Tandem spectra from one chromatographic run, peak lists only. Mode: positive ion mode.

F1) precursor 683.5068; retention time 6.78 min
# ABUNDANT, 30-100%
683.5043
# LOW ABUNDANCE, 0-10%
104.1061 149.8402 261.1912 261.2187 265.1600 282.0125 299.2363 306.2775 315.2039 320.1011 351.2462 353.2757 370.2895 377.1369 387.0439 391.1964 539.3356 544.2823 622.0405 681.4878

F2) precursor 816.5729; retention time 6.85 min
# ABUNDANT, 30-100%
104.1069 544.3396
# LESS ABUNDANT, 10-30%
485.2637 545.3366
# LOW ABUNDANCE, 0-10%
121.1022 146.9819 184.0747 459.2626 467.2190 485.2072 486.2709 543.7965 546.3412 721.3782 739.0651

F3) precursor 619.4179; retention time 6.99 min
# ABUNDANT, 30-100%
477.9886 540.0074
# LESS ABUNDANT, 10-30%
269.9460 351.9527 393.9603 415.9697 455.9954 475.9986 558.0164
# LOW ABUNDANCE, 0-10%
93.0737 122.0008 138.0897 149.1313 151.0772 151.1156 187.1537 199.1469 201.1622 247.9343 248.9844 291.2120 295.1198 317.2912 329.9615 331.9521 333.9455 348.2679 349.9725 352.0352 354.9504 399.2463 413.9790 417.3407 441.3339 446.3287 541.0073

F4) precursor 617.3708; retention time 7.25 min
# ABUNDANT, 30-100%
319.2239
# LESS ABUNDANT, 10-30%
320.2307 441.3347
# LOW ABUNDANCE, 0-10%
151.0739 165.0550 165.0906 177.1247 187.1447 199.0221 202.1772 215.1431 227.9120 263.1445 319.1804 321.2490 333.2040 353.1678 375.1771 425.2269 441.2858 442.3562 540.0029 558.0109 583.3876

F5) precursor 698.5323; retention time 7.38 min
# ABUNDANT, 30-100%
346.2705
# LESS ABUNDANT, 10-30%
347.2775 375.2525
# LOW ABUNDANCE, 0-10%
193.2027 209.1303 346.1726 347.2207 348.2310 348.2790 376.2568

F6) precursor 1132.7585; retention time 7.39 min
# ABUNDANT, 30-100%
524.3663
# LESS ABUNDANT, 10-30%
525.3738 547.3672
# LOW ABUNDANCE, 0-10%
104.1066 125.0061 186.0820 506.3629 521.2153 546.3546 781.3585

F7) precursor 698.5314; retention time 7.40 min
# ABUNDANT, 30-100%
346.2727
# LESS ABUNDANT, 10-30%
347.2136 347.2710 375.2502
# LOW ABUNDANCE, 0-10%
163.1046 173.1243 185.1325 345.2050 348.2228 349.2271 353.0659 375.2941 376.2453 377.2413 554.4527

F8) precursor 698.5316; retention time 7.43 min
# ABUNDANT, 30-100%
346.2723 375.2503
# LESS ABUNDANT, 10-30%
204.1067 347.2217 347.2789 554.4317
# LOW ABUNDANCE, 0-10%
189.1570 190.0293 197.1237 227.1639 376.2393 377.2625 434.3753 463.2237 491.2739 512.0381 536.3553 696.4579

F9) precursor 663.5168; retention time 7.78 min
# ABUNDANT, 30-100%
377.2671
# LESS ABUNDANT, 10-30%
309.2375 378.2693
# LOW ABUNDANCE, 0-10%
123.0793 145.1022 170.8148 184.0683 187.1232 223.0464 224.0657 257.1462 309.2031 310.2371 377.2088 475.1667

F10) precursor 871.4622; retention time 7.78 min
# ABUNDANT, 30-100%
377.2658
# LESS ABUNDANT, 10-30%
162.9077 378.2673
# LOW ABUNDANCE, 0-10%
163.9026 181.1245 219.2139 405.2079 411.2122 477.0651 490.2274 513.2881 518.3307

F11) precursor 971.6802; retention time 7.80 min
# ABUNDANT, 30-100%
199.0195 377.2631 617.4030
# LESS ABUNDANT, 10-30%
378.2716 459.3827 618.4022 619.4056
# LOW ABUNDANCE, 0-10%
201.0254 217.0310 246.2282 377.1893 408.3286 616.3730 758.4771 801.4402 840.9933

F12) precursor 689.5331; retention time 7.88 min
# ABUNDANT, 30-100%
377.2670
# LESS ABUNDANT, 10-30%
335.2567 378.2664
# LOW ABUNDANCE, 0-10%
165.0857 176.9872 182.1254 191.1120 240.1087 285.1536 331.2218 332.2211 333.2344 336.2585 360.1782 378.2087

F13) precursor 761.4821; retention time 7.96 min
# ABUNDANT, 30-100%
761.4841
# LOW ABUNDANCE, 0-10%
184.0741 202.0560 240.1560 365.2853 377.2658 404.2864 502.2452 542.3511 618.4226 646.4207 664.4394 743.5370

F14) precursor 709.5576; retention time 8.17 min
# ABUNDANT, 30-100%
353.2633 379.2784
# LESS ABUNDANT, 10-30%
354.2650 380.2859
# LOW ABUNDANCE, 0-10%
102.0350 133.0845 177.0568 185.0900 200.1427 325.2065 377.2635 379.1798 501.3297

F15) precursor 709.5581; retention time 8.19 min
# ABUNDANT, 30-100%
353.2658 379.2812
# LESS ABUNDANT, 10-30%
354.2700 380.2877
# LOW ABUNDANCE, 0-10%
355.2743 381.2778

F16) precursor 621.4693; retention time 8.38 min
# ABUNDANT, 30-100%
337.2368 477.9868 540.0061 621.4751
# LESS ABUNDANT, 10-30%
329.9572 338.2417 351.9557 353.9694 393.9691 394.9801 415.9745 455.9851 457.9841 475.9944 558.0377
# LOW ABUNDANCE, 0-10%
109.1089 162.1330 190.1645 191.9592 232.9206 243.2008 248.9234 263.1177 307.2159 330.9997 337.1934 349.9680 379.2852 395.9566 416.8802 455.9172 476.9859 478.9956 494.0063 541.0092 560.0078

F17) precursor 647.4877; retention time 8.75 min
# ABUNDANT, 30-100%
337.2343
# LESS ABUNDANT, 10-30%
333.2324 338.2418
# LOW ABUNDANCE, 0-10%
147.0797 215.9188 324.1532 334.2356 337.1292

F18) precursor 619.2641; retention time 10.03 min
# ABUNDANT, 30-100%
351.9534 540.0062
# LESS ABUNDANT, 10-30%
90.9765 190.8570 190.8951 192.9022 292.9228 331.9458 375.9599 393.9682 416.9648 456.0048 457.9908 475.9943 478.0004 557.9592 558.0242 603.4418

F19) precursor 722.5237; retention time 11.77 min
# ABUNDANT, 30-100%
685.4317
# LESS ABUNDANT, 10-30%
254.8203 551.3260
# LOW ABUNDANCE, 0-10%
87.0463 135.0007 211.0960 312.8640 316.2771 348.8817 388.0760 607.3791 608.3955 619.2278 664.4534 686.4334

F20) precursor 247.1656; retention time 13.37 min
# ABUNDANT, 30-100%
124.0877 148.0903
# LESS ABUNDANT, 10-30%
125.0869
# LOW ABUNDANCE, 0-10%
107.0614 165.1157

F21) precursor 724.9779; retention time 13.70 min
# ABUNDANT, 30-100%
701.9598 703.9602
# LESS ABUNDANT, 10-30%
381.7986 582.0155 683.9537 685.9410 702.9550 711.9632 713.9537 724.9768
# LOW ABUNDANCE, 0-10%
110.0702 209.0836 288.8884 565.2001 581.9620 583.3035 637.9213 670.5708 678.7466 681.9601 683.8988 705.9486 714.9597

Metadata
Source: Mus musculus
Instrument: maXis
Preparation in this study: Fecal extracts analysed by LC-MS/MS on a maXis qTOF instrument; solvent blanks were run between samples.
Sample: treatment: antibiotics (ampicillin, vancomycin, neomycin, metronidazole) and bile acid gavage; time: 24 hours; method: maXis qTOF, LC-MS/MS; material: feces
Data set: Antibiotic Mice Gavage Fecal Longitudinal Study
